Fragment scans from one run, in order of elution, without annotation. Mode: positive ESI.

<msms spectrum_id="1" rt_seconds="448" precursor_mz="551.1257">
<mz>69.035 85.027 109.028 127.036 145.030 149.059 151.078 161.060 177.056 178.060 179.069 180.070 187.061 187.115 195.065 197.084 198.082 233.084 321.123 345.180 347.076 348.085</mz>
<rel>73 69 89 141 53 44 97 139 506 98 783 55 243 65 841 184 43 44 41 46 1000 224</rel>
</msms>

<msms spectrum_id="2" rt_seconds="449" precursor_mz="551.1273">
<mz>81.068 85.027 97.031 99.062 109.027 127.040 133.066 145.061 151.075 161.057 162.069 177.055 178.058 179.069 180.074 187.061 195.066 196.071 197.083 347.076 348.078 349.069</mz>
<rel>38 82 35 38 108 79 67 37 115 96 51 360 40 626 57 173 564 65 276 1000 163 62</rel>
</msms>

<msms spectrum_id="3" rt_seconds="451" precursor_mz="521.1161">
<mz>81.036 85.028 109.028 127.037 145.047 187.062 189.109 193.124 213.108 271.061 317.064 317.162 318.072 319.069</mz>
<rel>58 74 83 222 57 152 55 68 54 71 1000 63 180 62</rel>
</msms>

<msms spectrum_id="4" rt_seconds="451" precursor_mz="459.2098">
<mz>69.033 85.026 85.064 95.085 99.081 105.018 107.086 109.029 127.039 133.100 135.116 137.098 145.050 147.029 155.107 159.029 165.163 191.141 193.157 211.170 212.176 231.053</mz>
<rel>93 170 116 94 1000 122 132 237 466 252 406 166 255 136 211 279 96 195 566 813 134 215</rel>
</msms>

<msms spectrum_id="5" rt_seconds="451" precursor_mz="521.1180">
<mz>81.034 99.040 109.030 110.040 127.038 145.049 177.057 187.061 271.065 317.065 317.178 318.075 465.271</mz>
<rel>29 26 76 33 195 49 34 220 41 1000 25 135 26</rel>
</msms>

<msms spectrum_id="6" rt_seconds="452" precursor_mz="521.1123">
<mz>69.032 81.034 85.029 97.027 99.042 109.026 127.041 145.054 187.061 188.057 271.061 285.059 317.065 317.210 318.076 319.069 515.071</mz>
<rel>36 34 52 41 26 127 125 41 230 30 32 36 1000 40 236 34 27</rel>
</msms>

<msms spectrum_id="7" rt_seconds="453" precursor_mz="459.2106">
<mz>81.068 85.027 93.072 97.029 99.081 105.018 107.087 109.028 123.115 127.038 133.096 135.115 137.096 145.046 155.107 159.031 165.167 175.148 193.158 194.163 211.170 231.050</mz>
<rel>110 190 86 115 1000 113 101 193 110 476 118 348 105 215 413 224 135 99 560 91 640 122</rel>
</msms>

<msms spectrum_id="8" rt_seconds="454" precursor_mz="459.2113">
<mz>69.035 85.027 95.086 99.081 105.017 109.029 109.102 121.101 123.114 125.094 127.039 133.101 135.115 137.094 145.051 155.107 159.028 165.165 193.160 211.169 212.173 231.050</mz>
<rel>86 266 174 1000 159 280 173 109 103 88 561 164 498 211 228 496 208 166 650 839 127 129</rel>
</msms>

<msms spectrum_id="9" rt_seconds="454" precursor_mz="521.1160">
<mz>69.033 85.030 97.029 109.029 127.040 139.110 145.047 187.061 317.065 318.070 318.124</mz>
<rel>88 49 81 157 121 71 61 164 1000 177 60</rel>
</msms>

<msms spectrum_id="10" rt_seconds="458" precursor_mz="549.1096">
<mz>153.020 163.036 179.048 301.072 302.080 303.084 430.689 445.833</mz>
<rel>42 37 29 1000 174 65 27 29</rel>
</msms>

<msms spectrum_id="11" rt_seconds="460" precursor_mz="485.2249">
<mz>71.047 85.030 93.071 95.086 109.102 111.079 135.080 135.118 136.121 145.051 149.128 163.110 177.051 177.164 178.049 191.184 192.169 201.169 219.175 220.174 231.046 313.143</mz>
<rel>58 117 131 69 183 96 69 125 83 74 75 131 203 93 71 74 76 88 1000 197 64 63</rel>
</msms>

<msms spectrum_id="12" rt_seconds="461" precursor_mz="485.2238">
<mz>69.031 85.031 93.071 107.083 109.102 111.077 123.080 123.116 127.038 134.069 135.081 135.116 161.134 163.113 177.056 177.162 201.160 205.045 219.174 220.179 249.062</mz>
<rel>52 74 124 49 150 63 53 52 167 53 49 197 133 59 226 126 87 49 1000 227 83</rel>
</msms>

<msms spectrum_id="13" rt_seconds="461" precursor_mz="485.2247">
<mz>85.026 93.072 95.087 105.026 107.087 109.100 111.078 121.101 123.080 127.040 135.079 135.118 145.054 159.109 161.135 163.110 177.052 177.160 201.175 219.174 220.178 231.044</mz>
<rel>155 68 68 57 47 132 56 53 67 91 87 136 65 68 92 92 206 102 67 1000 206 58</rel>
</msms>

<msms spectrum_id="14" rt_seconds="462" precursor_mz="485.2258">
<mz>85.033 93.073 107.086 109.103 121.099 122.138 127.039 135.081 135.113 137.099 163.111 163.136 164.118 177.059 177.126 177.161 178.165 201.168 219.174 220.178 249.060 422.290</mz>
<rel>36 49 65 191 56 55 54 43 125 57 35 38 40 208 35 63 38 111 1000 191 49 36</rel>
</msms>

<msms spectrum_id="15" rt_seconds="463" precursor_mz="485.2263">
<mz>71.049 85.028 85.066 87.005 93.070 95.085 107.086 109.100 121.095 127.037 135.081 135.114 137.099 145.035 149.134 163.110 177.052 177.171 201.165 219.174 220.177 339.115</mz>
<rel>60 110 51 39 110 77 47 105 63 73 42 143 39 43 48 168 144 74 137 1000 120 65</rel>
</msms>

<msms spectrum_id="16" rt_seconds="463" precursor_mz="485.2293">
<mz>85.026 93.077 95.086 97.030 99.041 109.028 109.100 111.080 127.041 135.117 139.110 145.047 149.140 161.136 163.113 177.052 177.168 191.138 201.165 219.176 220.179 220.225</mz>
<rel>104 48 54 56 42 39 155 44 95 208 53 49 43 69 88 150 60 40 75 1000 88 54</rel>
</msms>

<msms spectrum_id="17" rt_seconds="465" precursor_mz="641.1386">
<mz>177.055 178.060 303.040 304.062 306.157 321.102 322.107 339.111 340.100</mz>
<rel>1000 141 138 64 49 59 51 167 53</rel>
</msms>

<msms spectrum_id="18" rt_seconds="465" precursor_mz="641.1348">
<mz>145.033 146.038 177.055 178.063 195.068 303.047 304.054 317.114 321.113 339.104 340.114</mz>
<rel>42 44 1000 91 33 172 41 40 109 106 51</rel>
</msms>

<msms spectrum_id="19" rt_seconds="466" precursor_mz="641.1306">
<mz>145.027 163.040 177.056 178.062 195.056 221.243 303.045 304.055 306.118 317.081 321.100 339.104 340.105 562.707</mz>
<rel>60 58 1000 144 40 37 188 66 31 38 146 146 60 31</rel>
</msms>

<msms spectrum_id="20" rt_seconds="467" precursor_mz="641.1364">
<mz>145.031 163.037 177.053 178.060 203.179 303.048 321.103 333.065 339.115</mz>
<rel>41 72 1000 60 33 154 38 35 133</rel>
</msms>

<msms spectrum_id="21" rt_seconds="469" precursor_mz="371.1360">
<mz>129.069 137.061 138.059 139.065 147.083 151.075 152.080 157.065 165.057 175.076 176.080 177.087 179.073 187.072 189.092 190.095 215.074 217.090 233.082 234.079 310.121 325.190</mz>
<rel>34 404 45 55 38 1000 117 36 53 612 98 61 41 220 148 53 87 33 229 100 44 36</rel>
</msms>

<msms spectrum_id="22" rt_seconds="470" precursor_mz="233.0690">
<mz>115.055 116.061 117.070 128.058 129.069 143.049 144.054 145.064 146.076 147.076 155.056 157.066 158.070 160.053 161.099 172.054 174.067 175.075 176.078 177.081 187.076 189.092</mz>
<rel>189 52 192 89 321 85 164 120 49 46 105 140 45 430 52 47 254 1000 169 45 313 60</rel>
</msms>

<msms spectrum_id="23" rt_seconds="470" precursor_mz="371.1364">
<mz>107.048 129.067 136.051 137.060 138.061 145.068 151.075 152.077 157.066 174.069 175.076 176.079 177.091 187.072 189.091 190.093 203.071 215.071 233.081 234.085 294.118 325.139</mz>
<rel>40 25 16 326 36 21 1000 126 67 67 609 99 56 111 161 21 21 55 292 29 18 32</rel>
</msms>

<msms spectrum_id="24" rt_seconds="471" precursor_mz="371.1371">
<mz>129.069 136.053 137.060 138.067 151.075 151.140 152.079 157.065 160.050 174.068 175.075 176.079 177.089 179.066 187.075 189.092 205.085 215.072 233.081 234.086 235.093 325.139</mz>
<rel>25 33 294 28 1000 16 121 53 23 44 625 72 24 15 87 117 19 53 271 41 19 29</rel>
</msms>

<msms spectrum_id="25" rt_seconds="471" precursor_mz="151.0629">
<mz>65.037 77.038 78.048 79.055 80.062 89.037 90.046 91.054 93.034 105.034 106.040 107.049 108.054 118.040 135.041 136.044</mz>
<rel>44 183 72 177 71 114 196 184 44 215 252 1000 130 64 210 82</rel>
</msms>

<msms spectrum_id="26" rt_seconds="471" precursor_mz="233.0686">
<mz>115.056 116.063 117.070 128.062 129.070 130.076 132.057 144.058 145.065 146.072 147.080 155.055 157.066 158.072 160.052 161.056 172.050 174.069 175.075 176.080 187.075 188.076</mz>
<rel>170 31 165 79 260 56 27 94 99 37 54 41 96 50 364 60 60 195 1000 145 253 28</rel>
</msms>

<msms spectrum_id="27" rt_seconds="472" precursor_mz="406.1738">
<mz>91.052 94.045 137.060 151.075 152.079 157.065 174.065 175.077 176.086 177.090 187.077 189.091 201.058 203.070 205.088 215.071 233.082 234.085 234.153 235.098 325.150 353.135</mz>
<rel>38 18 165 1000 77 33 23 329 37 35 54 97 19 22 28 48 739 100 24 35 42 20</rel>
</msms>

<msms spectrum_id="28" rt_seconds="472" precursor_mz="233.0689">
<mz>115.054 117.070 128.061 129.069 130.077 131.046 144.058 145.064 146.070 147.080 157.065 158.070 159.044 160.051 161.059 172.051 174.067 175.076 176.079 187.076 188.077 189.089</mz>
<rel>171 150 68 267 44 35 103 110 33 51 107 49 36 382 57 67 168 1000 122 203 38 52</rel>
</msms>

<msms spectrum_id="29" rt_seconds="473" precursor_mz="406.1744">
<mz>107.053 129.067 137.060 138.066 151.076 152.079 157.062 174.061 175.076 176.078 177.095 187.078 189.091 215.073 217.079 233.082 233.171 234.085 235.085 235.137 294.135 325.147</mz>
<rel>28 28 279 32 1000 104 29 28 472 58 52 48 161 57 28 913 25 164 58 27 23 59</rel>
</msms>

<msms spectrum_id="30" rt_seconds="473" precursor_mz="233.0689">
<mz>115.054 117.070 128.061 129.070 131.054 143.053 144.056 145.064 146.072 157.066 158.072 159.043 160.052 161.056 172.050 173.059 174.067 175.075 176.079 187.075 188.081 189.091</mz>
<rel>155 125 98 216 36 42 111 96 44 107 43 35 348 42 38 40 174 1000 94 258 40 39</rel>
</msms>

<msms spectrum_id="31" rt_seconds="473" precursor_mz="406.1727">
<mz>107.064 136.050 137.059 138.063 151.077 152.079 157.072 174.066 175.077 176.086 177.100 187.077 189.094 203.072 205.080 215.071 216.075 233.082 234.082 235.098 325.162 326.137</mz>
<rel>17 21 203 19 1000 109 22 22 302 29 19 81 88 27 21 57 22 839 109 16 36 22</rel>
</msms>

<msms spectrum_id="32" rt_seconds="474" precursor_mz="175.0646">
<mz>78.044 89.041 91.051 103.056 104.064 105.033 115.054 116.058 117.036 117.067 128.064 131.050 132.055 143.051 144.055 145.062 146.072 155.060 157.062 159.045 160.052 161.051</mz>
<rel>62 45 90 91 133 77 1000 162 78 150 56 250 293 80 216 67 52 90 77 53 830 144</rel>
</msms>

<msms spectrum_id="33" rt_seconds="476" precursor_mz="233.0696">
<mz>115.054 116.063 117.072 128.061 129.068 130.076 131.048 144.057 145.063 155.055 157.065 158.073 159.041 160.053 161.054 172.052 174.070 175.075 176.081 187.078 188.080 189.093</mz>
<rel>150 36 86 62 230 33 41 117 57 28 88 49 27 290 38 41 126 1000 107 243 40 50</rel>
</msms>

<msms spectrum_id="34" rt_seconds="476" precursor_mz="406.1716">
<mz>94.041 107.046 137.060 138.070 151.076 151.167 152.077 175.075 175.151 176.076 177.090 187.082 189.091 190.096 203.074 205.085 215.071 233.081 234.087 325.168</mz>
<rel>21 21 304 26 1000 23 97 393 30 42 34 54 149 40 24 75 47 836 156 48</rel>
</msms>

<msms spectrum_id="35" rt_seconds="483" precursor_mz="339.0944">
<mz>81.033 85.030 99.040 117.032 137.057 145.029 149.060 172.043 177.055 178.059</mz>
<rel>101 97 59 67 105 469 50 56 1000 137</rel>
</msms>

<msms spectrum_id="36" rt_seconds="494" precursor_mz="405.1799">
<mz>137.061 151.076 152.078 165.053 166.059 176.089 177.090 191.100 193.087 194.085 195.094 203.104 231.101 233.075 249.110 320.146 369.184</mz>
<rel>100 423 74 1000 91 53 206 75 283 128 61 76 109 52 113 52 52</rel>
</msms>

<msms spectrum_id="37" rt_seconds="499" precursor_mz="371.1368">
<mz>121.102 137.059 138.071 143.052 149.097 151.038 151.075 152.080 175.073 193.141 203.070 205.084 233.088 334.144 341.134</mz>
<rel>30 173 59 79 93 143 1000 132 54 29 46 29 29 27 57</rel>
</msms>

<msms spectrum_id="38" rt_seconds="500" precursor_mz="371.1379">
<mz>137.058 143.049 144.055 149.048 149.097 151.040 151.076 152.042 152.080 165.058 172.038 175.078 175.127 177.094 189.087 200.071 203.072 205.084 219.111 341.140</mz>
<rel>165 81 16 20 35 125 1000 17 58 23 19 48 20 26 23 17 62 41 18 61</rel>
</msms>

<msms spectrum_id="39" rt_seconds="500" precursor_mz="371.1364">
<mz>137.059 143.049 151.039 151.075 151.137 152.081 153.081 165.052 175.074 189.090 195.074 201.092 203.074 205.088 219.106 233.085 291.151 310.165 341.138 342.122</mz>
<rel>129 77 165 1000 15 99 16 16 53 27 15 16 40 24 15 19 14 14 80 18</rel>
</msms>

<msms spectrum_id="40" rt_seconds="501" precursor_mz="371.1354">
<mz>79.067 137.060 138.064 143.048 151.041 151.075 152.079 153.054 165.059 175.070 189.091 191.094 201.093 203.068 204.115 205.094 206.088 233.083 310.124 313.164 323.139 341.133</mz>
<rel>20 179 25 83 131 1000 80 19 32 42 39 30 18 45 23 22 20 28 19 25 22 93</rel>
</msms>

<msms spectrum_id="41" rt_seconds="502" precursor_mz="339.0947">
<mz>81.035 89.072 117.033 137.059 145.030 146.030 175.073 177.056 178.054 187.080 248.088 251.119 292.167</mz>
<rel>39 42 68 109 272 65 41 1000 109 41 40 50 41</rel>
</msms>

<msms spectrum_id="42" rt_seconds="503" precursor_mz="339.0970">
<mz>69.040 81.033 85.026 117.031 127.038 137.059 145.027 146.028 175.075 177.054 178.058 251.112 279.099</mz>
<rel>38 37 36 101 55 112 357 50 36 1000 104 39 46</rel>
</msms>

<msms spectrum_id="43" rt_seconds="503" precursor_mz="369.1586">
<mz>135.059 137.058 143.046 151.038 151.076 152.075 172.087 175.076 187.070 189.085 189.146 201.106 203.073 205.086 231.104 247.090 289.123 299.130 305.152 309.146 341.147 351.147</mz>
<rel>34 131 75 123 1000 54 33 117 39 61 30 34 34 38 68 41 39 44 52 30 46 34</rel>
</msms>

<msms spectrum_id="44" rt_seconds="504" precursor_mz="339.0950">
<mz>69.038 81.033 117.035 137.061 145.030 149.058 151.076 161.061 177.055 178.058 195.114 279.114 325.186</mz>
<rel>31 39 41 106 222 36 33 32 1000 187 36 36 32</rel>
</msms>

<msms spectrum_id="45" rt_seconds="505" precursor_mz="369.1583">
<mz>95.050 136.048 137.058 143.047 144.047 151.039 151.075 152.079 175.076 188.097 189.092 201.097 203.072 231.096 233.084 293.121 307.134 320.147 335.194</mz>
<rel>36 34 134 73 37 137 1000 45 49 45 48 46 63 36 45 50 39 54 46</rel>
</msms>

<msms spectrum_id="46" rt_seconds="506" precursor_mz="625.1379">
<mz>119.048 127.040 145.032 147.044 148.048 165.061 177.057 219.188 249.189 287.101 291.090 292.093 309.095 310.098 317.066 318.066</mz>
<rel>17 21 22 1000 85 31 142 18 20 25 127 25 128 25 220 36</rel>
</msms>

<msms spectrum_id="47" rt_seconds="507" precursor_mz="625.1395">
<mz>91.056 119.049 127.040 147.045 148.048 165.055 177.055 233.089 291.084 309.096 310.107 317.066 317.162 318.068 409.859 608.310</mz>
<rel>15 27 14 1000 80 44 48 12 100 83 12 233 13 42 12 10</rel>
</msms>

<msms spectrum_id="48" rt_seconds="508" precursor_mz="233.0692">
<mz>68.995 115.054 128.060 129.071 131.049 144.061 145.064 146.073 147.080 157.064 158.073 159.080 160.053 161.091 172.052 173.058 174.069 175.075 176.078 187.075 188.085 189.090</mz>
<rel>51 108 97 250 64 144 60 112 55 83 96 94 319 50 115 78 551 1000 141 660 147 76</rel>
</msms>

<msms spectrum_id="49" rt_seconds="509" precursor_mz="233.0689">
<mz>115.053 117.067 128.069 129.070 131.054 131.083 132.054 143.049 144.060 145.068 146.072 157.064 158.071 159.045 160.054 172.054 174.067 175.076 176.082 187.077 188.082 189.090</mz>
<rel>176 86 65 267 91 72 76 47 96 110 131 116 155 53 404 112 572 1000 120 803 106 89</rel>
</msms>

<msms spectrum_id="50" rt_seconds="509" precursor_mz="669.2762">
<mz>81.071 91.056 137.060 149.097 150.099 163.075 164.079 167.106 175.075 176.077 177.087 199.072 291.105 292.115 293.131 295.131 311.141 312.135 323.127 324.133 325.143 329.160</mz>
<rel>114 105 538 910 74 284 58 329 1000 147 67 105 152 63 99 58 296 84 463 185 223 119</rel>
</msms>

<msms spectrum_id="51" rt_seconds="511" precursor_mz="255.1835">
<mz>69.071 71.046 85.064 93.067 95.087 105.069 107.084 119.087 121.101 125.094 133.098 135.120 145.098 149.132 159.117 160.120 161.132 162.135 175.151 177.160 201.169 219.181</mz>
<rel>101 115 678 76 138 287 126 342 130 101 123 215 131 91 1000 83 649 100 131 172 234 99</rel>
</msms>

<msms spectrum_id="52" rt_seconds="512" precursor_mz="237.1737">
<mz>69.070 71.048 79.056 81.069 85.065 91.057 93.068 95.085 105.071 107.086 109.102 111.094 119.085 121.100 131.085 133.100 135.114 145.102 149.133 159.117 160.123 161.133</mz>
<rel>309 241 141 233 624 142 403 513 585 349 233 161 888 396 134 201 317 238 181 999 160 1000</rel>
</msms>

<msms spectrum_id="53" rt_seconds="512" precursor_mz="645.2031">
<mz>79.057 81.070 85.026 93.035 93.070 97.028 121.101 127.038 139.114 149.096 150.099 167.108 168.109 293.137 293.244 311.150 312.148 312.202 317.067 318.070 329.160 330.169</mz>
<rel>25 278 24 21 33 24 121 29 46 860 87 667 65 218 24 210 72 27 1000 184 327 82</rel>
</msms>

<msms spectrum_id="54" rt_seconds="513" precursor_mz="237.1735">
<mz>69.071 71.050 79.055 81.069 85.065 91.053 93.068 95.087 105.069 107.087 119.085 121.100 131.090 133.099 135.116 145.100 149.134 159.116 161.132 175.147 177.168 201.171</mz>
<rel>133 255 116 194 631 154 377 275 611 326 561 263 119 309 195 209 116 735 1000 172 143 215</rel>
</msms>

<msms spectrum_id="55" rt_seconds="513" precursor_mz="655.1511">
<mz>127.037 145.029 177.055 178.060 179.064 195.069 317.067 318.068 321.098 339.107 340.125</mz>
<rel>11 37 1000 103 13 23 141 41 86 128 14</rel>
</msms>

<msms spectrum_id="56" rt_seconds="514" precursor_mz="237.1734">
<mz>69.068 71.050 79.051 81.069 83.084 85.064 91.056 93.070 95.086 105.070 107.087 109.099 119.086 121.100 131.088 133.101 135.117 149.133 159.117 160.118 161.133 162.138</mz>
<rel>194 306 189 209 157 1000 237 382 382 785 423 219 768 334 178 331 239 178 932 254 989 155</rel>
</msms>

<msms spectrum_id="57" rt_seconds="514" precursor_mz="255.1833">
<mz>71.049 85.065 93.072 95.086 105.071 107.086 109.101 119.086 121.100 125.097 133.102 135.117 145.099 149.137 159.118 160.123 161.133 162.139 175.148 177.164 201.167 219.174</mz>
<rel>93 692 148 213 352 140 83 448 208 87 146 183 154 125 1000 90 587 85 102 128 153 81</rel>
</msms>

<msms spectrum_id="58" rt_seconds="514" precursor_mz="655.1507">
<mz>145.030 177.055 178.059 179.060 195.068 317.067 318.067 321.096 322.105 339.107 340.107</mz>
<rel>39 1000 100 16 16 126 33 78 13 133 24</rel>
</msms>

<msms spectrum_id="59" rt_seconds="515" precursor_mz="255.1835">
<mz>71.047 81.071 85.065 93.072 95.086 105.069 107.087 109.100 117.070 119.087 121.102 133.100 135.119 149.133 159.116 160.123 161.133 173.129 175.148 177.169 201.165 219.177</mz>
<rel>156 90 784 137 284 497 179 143 90 362 241 172 152 148 1000 105 716 93 196 223 343 140</rel>
</msms>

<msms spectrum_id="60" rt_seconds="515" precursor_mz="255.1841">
<mz>81.069 85.065 91.052 93.071 95.085 105.071 107.085 109.102 119.087 121.101 131.084 133.101 135.115 145.100 149.129 159.117 160.119 161.133 175.151 177.163 201.162 219.173</mz>
<rel>121 739 82 165 178 351 207 178 419 213 113 138 238 155 171 1000 132 660 118 134 233 155</rel>
</msms>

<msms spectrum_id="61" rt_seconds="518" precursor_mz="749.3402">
<mz>219.102 220.105 237.110 238.119 404.209</mz>
<rel>1000 115 169 49 19</rel>
</msms>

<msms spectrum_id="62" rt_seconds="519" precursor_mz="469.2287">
<mz>77.041 81.029 85.029 87.007 93.068 99.044 105.018 105.075 109.028 109.101 111.081 127.039 133.098 145.052 147.120 159.025 203.180 204.184 221.191 222.192 231.048 231.203</mz>
<rel>54 89 296 65 54 57 132 58 206 87 72 315 75 141 84 90 1000 220 430 124 118 53</rel>
</msms>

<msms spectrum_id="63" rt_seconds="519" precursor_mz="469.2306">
<mz>69.033 85.028 87.006 95.086 97.060 99.045 105.019 109.033 109.105 121.100 123.046 123.119 127.039 135.113 145.049 147.028 147.117 159.031 161.135 203.180 204.183 221.189</mz>
<rel>110 263 76 67 67 79 216 188 65 69 74 145 285 77 147 79 74 73 97 1000 274 528</rel>
</msms>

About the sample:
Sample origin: Eremophila youngii
Mass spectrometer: micrOTOF-Q II
Preparation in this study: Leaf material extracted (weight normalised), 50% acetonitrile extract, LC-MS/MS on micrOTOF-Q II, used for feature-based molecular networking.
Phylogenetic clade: h3
Material: leaf extract
Setting: eremean
Project: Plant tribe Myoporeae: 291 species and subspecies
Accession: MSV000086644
